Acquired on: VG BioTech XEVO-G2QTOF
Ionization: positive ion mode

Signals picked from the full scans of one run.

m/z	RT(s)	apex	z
97.967	5	8.9e1	-
97.969	17	9.3e1	-
141.963	21	5.4e1	-
141.957	24	7.0e1	-
97.968	30	8.3e1	-
97.969	37	6.5e1	-
97.969	40	6.5e1	-
84.045	53	7.4e2	-
130.049	53	5.4e2	-
111.010	89	5.8e1	-
111.006	92	3.1e1	-
136.061	111	2.8e2	-
163.041	130	1.1e2	-
120.081	136	9.4e2	-
163.038	160	4.9e2	-
188.072	167	2.5e2	-
146.052	168	5.7e1	-
188.068	168	2.1e2	-
295.063	173	3.9e1	-
135.045	184	6.3e2	-
145.028	184	1.0e3	-
163.038	185	8.8e3	1
117.033	185	4.8e2	-
355.103	185	3.6e2	1
135.041	186	2.3e2	-
355.090	186	1.3e2	-
136.050	186	5.9e1	-
136.045	187	7.2e1	-
163.038	203	8.9e2	-
135.044	203	1.0e2	-
147.045	211	2.2e2	-
916.248	225	6.3e2	-
787.199	225	1.1e2	-
119.048	228	1.4e2	-
834.262	269	4.1e2	-
122.026	292	8.4e1	-
527.196	304	2.5e2	-
509.180	304	2.0e2	-
481.190	305	5.7e1	-
563.195	311	4.0e2	-
761.254	316	5.5e2	-
475.162	318	1.5e2	-
593.159	319	7.3e1	-
511.181	319	6.8e1	-
493.181	319	2.1e2	-
475.184	319	9.6e1	-
591.155	320	7.1e2	1
451.175	321	7.3e1	-
499.195	330	1.1e2	-
481.188	331	9.5e1	-
509.184	332	1.8e2	-
527.196	332	1.4e2	-
625.173	332	2.7e2	1
625.155	333	2.4e2	-
491.177	333	5.2e1	-
625.166	335	8.4e1	-
510.183	336	4.4e1	-
509.170	341	9.5e1	-
493.191	342	1.1e2	-
483.203	354	1.3e3	-
484.215	354	3.5e2	1
484.201	356	2.0e2	-
493.190	396	2.6e2	-
431.182	397	5.6e1	-
494.184	398	1.2e2	-
149.021	447	2.2e2	-
149.027	447	1.5e2	-
547.272	683	5.4e1	-
607.291	684	6.7e2	1
147.931	693	1.9e2	-
149.931	695	1.8e2	-
108.906	698	6.8e1	-
147.929	702	1.8e2	-
149.932	703	1.8e2	-
147.933	705	2.0e2	-
149.931	726	1.8e2	-
108.902	726	9.0e1	-
147.929	730	2.3e2	-
108.903	740	8.6e1	-
149.934	742	9.2e1	-
147.934	743	1.2e2	-
147.922	743	3.5e1	-
147.931	744	1.5e2	-
149.931	748	1.6e2	-
106.906	755	8.5e1	-
147.933	758	1.6e2	-
108.908	758	4.8e1	-
99.970	768	1.6e2	-
141.958	812	9.6e1	-
97.968	814	1.7e2	-
97.968	823	1.5e2	-
141.962	825	7.8e1	-
141.957	836	1.2e2	-
100.930	842	3.9e1	-
141.961	843	7.8e1	-
97.968	844	1.6e2	-
141.958	845	1.3e2	-
97.971	848	9.1e1	-
97.967	849	1.4e2	-
141.953	853	5.6e1	-
97.971	857	1.1e2	-
141.961	868	7.7e1	-
97.967	874	1.1e2	-
141.959	881	7.0e1	-
141.956	888	8.0e1	-
97.968	895	9.8e1	-
96.961	896	4.0e1	-
